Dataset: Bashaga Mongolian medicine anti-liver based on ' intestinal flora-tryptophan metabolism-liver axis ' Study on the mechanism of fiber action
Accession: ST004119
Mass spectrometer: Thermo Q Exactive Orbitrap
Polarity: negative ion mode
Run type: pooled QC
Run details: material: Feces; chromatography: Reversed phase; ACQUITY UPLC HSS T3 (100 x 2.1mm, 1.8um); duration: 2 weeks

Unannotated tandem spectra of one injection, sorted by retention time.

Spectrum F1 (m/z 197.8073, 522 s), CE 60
61.9868 [235]
103.9185 [35]
128.1246 [37]
160.8413 [347]
162.8381 [1000]

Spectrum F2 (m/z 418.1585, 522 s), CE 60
61.9867 [80]
89.0461 [61]
99.9243 [1000]
118.8984 [562]
255.1866 [72]
274.7705 [80]

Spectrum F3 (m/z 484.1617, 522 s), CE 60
61.9868 [216]
99.9243 [766]
100.9249 [38]
100.9322 [56]
115.9192 [276]
116.9272 [1000]
162.0135 [28]
183.2197 [31]
314.9739 [32]
335.1489 [33]

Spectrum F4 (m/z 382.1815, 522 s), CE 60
96.0569 [96]
99.9243 [1000]
110.8881 [95]
152.1533 [96]
156.9431 [112]
239.8519 [102]
371.8737 [121]

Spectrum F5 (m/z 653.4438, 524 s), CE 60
99.9245 [1000]
177.9620 [869]
196.1612 [867]
534.6424 [894]

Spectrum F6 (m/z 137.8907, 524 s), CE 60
59.0226 [16]
72.8779 [20]
93.0332 [86]
99.9245 [1000]
100.9246 [346]
101.9228 [154]
101.9288 [28]
137.8904 [146]

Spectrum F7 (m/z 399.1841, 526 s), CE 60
99.9244 [1000]
100.9242 [35]
100.9319 [48]
115.9194 [240]
116.9272 [988]
117.9271 [38]
156.9287 [21]
211.9678 [22]

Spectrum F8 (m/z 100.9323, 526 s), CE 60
99.9244 [1000]
100.9245 [96]
100.9322 [60]
100.9594 [28]

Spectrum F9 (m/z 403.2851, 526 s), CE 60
55.4469 [189]
64.1161 [184]
67.4853 [213]
82.1390 [198]
89.5898 [210]
92.3445 [1000]
119.7901 [238]
128.0708 [239]
170.4682 [240]

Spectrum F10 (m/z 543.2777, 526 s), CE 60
61.9868 [99]
67.0678 [63]
99.9243 [319]
100.9322 [251]
115.9194 [1000]
117.0080 [67]
145.8899 [69]

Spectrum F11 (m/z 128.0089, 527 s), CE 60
54.9719 [675]
57.0388 [668]
71.2261 [753]
71.2307 [536]
76.1749 [833]
92.3430 [1000]
96.8186 [860]
117.2346 [793]

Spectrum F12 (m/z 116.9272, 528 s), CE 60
99.9244 [1000]
100.9245 [122]
101.9228 [13]
116.9272 [128]

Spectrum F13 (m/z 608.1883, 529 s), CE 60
127.8688 [1000]
159.8596 [259]
521.0054 [229]
562.5207 [275]

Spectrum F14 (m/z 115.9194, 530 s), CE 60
97.9300 [12]
99.9244 [1000]
100.9244 [36]
115.9194 [118]

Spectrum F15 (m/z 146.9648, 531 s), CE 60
58.9575 [26]
61.9869 [1000]
87.9238 [49]

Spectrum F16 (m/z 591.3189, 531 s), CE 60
56.8964 [842]
69.9944 [992]
134.0180 [924]
409.2444 [1000]

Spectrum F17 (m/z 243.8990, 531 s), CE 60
61.9870 [1000]
65.9984 [10]
99.9245 [13]
119.9230 [14]

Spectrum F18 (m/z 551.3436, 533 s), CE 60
54.4273 [484]
63.5134 [487]
67.3400 [429]
74.0250 [529]
82.7838 [517]
92.3396 [1000]
153.5467 [451]
233.7116 [603]
432.3019 [549]

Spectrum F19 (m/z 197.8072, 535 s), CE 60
61.9868 [239]
75.9307 [44]
160.8409 [342]
162.8381 [1000]
178.0856 [49]

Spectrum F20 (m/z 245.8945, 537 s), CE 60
53.5447 [22]
53.9748 [22]
54.4065 [25]
56.6418 [24]
61.9869 [1000]
67.4036 [23]
71.3981 [23]
92.3421 [53]
189.8282 [31]
195.6693 [25]

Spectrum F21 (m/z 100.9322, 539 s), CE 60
99.9244 [1000]
100.9245 [79]
100.9322 [57]
100.9596 [32]

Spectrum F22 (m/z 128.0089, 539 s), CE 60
73.1838 [435]
74.1202 [385]
76.7073 [412]
92.3445 [1000]

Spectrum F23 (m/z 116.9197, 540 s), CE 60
99.9244 [1000]
100.9245 [129]
101.9226 [13]

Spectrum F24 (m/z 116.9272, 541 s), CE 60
99.9244 [1000]
100.9245 [127]
101.9225 [17]
116.9272 [132]

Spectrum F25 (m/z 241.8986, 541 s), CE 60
55.0167 [74]
61.9869 [102]
103.9191 [1000]
134.8939 [119]
193.2419 [80]
199.1418 [88]

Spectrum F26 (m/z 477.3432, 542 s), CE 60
52.5271 [639]
54.0898 [587]
55.2353 [759]
55.5783 [640]
56.2612 [734]
57.3736 [698]
70.0144 [823]
99.7343 [844]
111.1103 [825]
167.4901 [864]
436.6492 [1000]
440.7015 [931]

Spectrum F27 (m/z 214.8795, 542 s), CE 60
61.9868 [520]
93.8988 [99]
99.9247 [135]
101.8861 [97]
116.9273 [174]
122.8931 [181]
144.0079 [1000]

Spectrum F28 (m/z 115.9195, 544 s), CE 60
97.9300 [12]
99.9244 [1000]
100.9245 [42]
115.9194 [119]

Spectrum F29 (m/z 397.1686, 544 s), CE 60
62.0263 [26]
99.9244 [1000]
115.9194 [211]
116.9272 [912]
117.9272 [43]
232.0888 [35]

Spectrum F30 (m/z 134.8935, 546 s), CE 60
97.9301 [18]
99.9244 [1000]
100.9245 [104]
134.8934 [431]

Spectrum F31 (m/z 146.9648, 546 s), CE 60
61.9869 [1000]
87.9241 [12]

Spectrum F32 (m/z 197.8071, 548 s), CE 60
52.9689 [118]
61.9869 [714]
131.9503 [132]
160.8405 [215]
162.8377 [1000]

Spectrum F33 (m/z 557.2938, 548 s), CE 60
52.9843 [26]
61.9868 [33]
99.9242 [315]
100.9321 [279]
115.9194 [1000]
165.1956 [46]
447.6589 [34]
459.7999 [36]
469.9509 [36]

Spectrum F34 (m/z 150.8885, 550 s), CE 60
60.9463 [23]
76.8997 [29]
81.9863 [27]
99.9242 [53]
118.8984 [1000]
119.8986 [107]
146.8656 [24]

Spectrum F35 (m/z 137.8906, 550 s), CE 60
93.0331 [120]
99.9243 [1000]
100.9244 [408]
101.9227 [136]
137.8905 [221]

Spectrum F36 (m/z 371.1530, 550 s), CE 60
99.9243 [922]
100.9247 [69]
115.8941 [71]
115.9197 [118]
116.9272 [1000]
128.8744 [67]
172.1030 [67]
174.1842 [74]
177.0601 [70]
290.1777 [70]

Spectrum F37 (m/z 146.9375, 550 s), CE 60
61.9869 [1000]

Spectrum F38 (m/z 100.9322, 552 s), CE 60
99.9244 [1000]
100.9245 [101]
100.9322 [56]
100.9597 [27]

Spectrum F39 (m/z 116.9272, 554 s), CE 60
99.9244 [1000]
100.9245 [128]
116.9272 [120]

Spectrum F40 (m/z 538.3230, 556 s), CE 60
50.3891 [57]
54.5675 [59]
61.9870 [1000]
64.3363 [62]
86.8564 [61]
97.6665 [76]
161.4756 [74]
443.6241 [71]
450.0595 [81]
474.3729 [93]

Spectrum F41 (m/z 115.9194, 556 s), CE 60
97.9300 [13]
99.9244 [1000]
100.9245 [44]
115.9194 [136]

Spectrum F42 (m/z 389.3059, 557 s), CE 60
79.9235 [790]
90.9228 [998]
104.8813 [816]
109.9904 [739]
126.0782 [1000]
184.8408 [908]
293.9791 [792]
378.8644 [995]

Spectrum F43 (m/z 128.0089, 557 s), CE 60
53.5238 [736]
71.5602 [834]
80.1362 [873]
107.7078 [973]
115.1487 [1000]

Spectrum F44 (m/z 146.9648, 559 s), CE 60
58.9575 [17]
61.9869 [1000]
87.9241 [34]

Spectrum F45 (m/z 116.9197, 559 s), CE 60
99.9244 [1000]
100.9245 [129]
101.9228 [12]

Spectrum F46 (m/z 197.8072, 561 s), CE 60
61.9869 [758]
77.8937 [138]
130.9924 [144]
160.8411 [309]
162.8378 [1000]

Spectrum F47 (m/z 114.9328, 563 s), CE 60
97.9300 [83]
99.9244 [1000]
114.9328 [18]

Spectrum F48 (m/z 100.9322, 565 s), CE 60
99.9244 [1000]
100.9245 [86]
100.9321 [57]
100.9594 [21]

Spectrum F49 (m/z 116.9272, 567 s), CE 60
99.9244 [1000]
100.9245 [133]
116.9273 [118]

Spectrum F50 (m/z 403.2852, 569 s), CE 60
68.0118 [202]
71.9358 [239]
78.8710 [273]
96.0536 [214]
149.0596 [1000]
242.9610 [227]

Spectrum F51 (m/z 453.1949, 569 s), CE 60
71.0124 [120]
78.9575 [17]
84.9376 [16]
96.1097 [13]
99.9244 [1000]
100.9244 [68]
100.9321 [214]
115.9194 [632]
116.9270 [424]
119.0403 [13]
121.9951 [15]
123.9344 [14]

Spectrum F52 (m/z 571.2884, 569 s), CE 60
54.7623 [27]
69.6512 [30]
69.7181 [29]
78.9576 [1000]
79.5606 [33]
90.9481 [31]
92.3440 [171]
97.6753 [30]
97.7881 [34]
138.5141 [33]
440.7330 [32]

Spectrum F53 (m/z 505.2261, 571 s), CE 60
61.9957 [44]
99.9242 [1000]
100.9250 [56]
115.9193 [114]
116.9273 [760]
122.0353 [49]
165.1708 [50]
245.0308 [52]

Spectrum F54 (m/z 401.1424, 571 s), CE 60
99.9243 [1000]
100.9252 [57]
100.9321 [52]
115.9193 [136]
116.9271 [421]
117.9273 [18]

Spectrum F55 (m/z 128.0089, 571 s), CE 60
59.7460 [231]
59.7758 [181]
65.4858 [194]
67.8859 [183]
91.1387 [234]
92.3420 [1000]
96.5473 [193]

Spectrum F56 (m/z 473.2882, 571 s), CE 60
60.9622 [433]
66.9140 [404]
122.0362 [1000]
148.1959 [484]
198.1591 [540]

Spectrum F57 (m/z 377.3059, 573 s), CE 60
52.0457 [490]
61.9869 [498]
80.0797 [496]
81.0331 [1000]
113.9928 [526]
162.0305 [650]
355.9441 [578]

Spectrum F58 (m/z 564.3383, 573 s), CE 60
61.9869 [1000]
96.1303 [24]
188.8025 [25]
202.9035 [24]
414.0343 [31]

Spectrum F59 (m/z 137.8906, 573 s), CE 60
58.0669 [29]
58.9372 [29]
58.9574 [35]
93.0332 [212]
99.9244 [1000]
100.9245 [327]
101.9224 [156]
137.8902 [162]

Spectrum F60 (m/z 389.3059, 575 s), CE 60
68.9083 [781]
70.9110 [861]
139.9777 [864]
159.0773 [926]
194.7745 [1000]
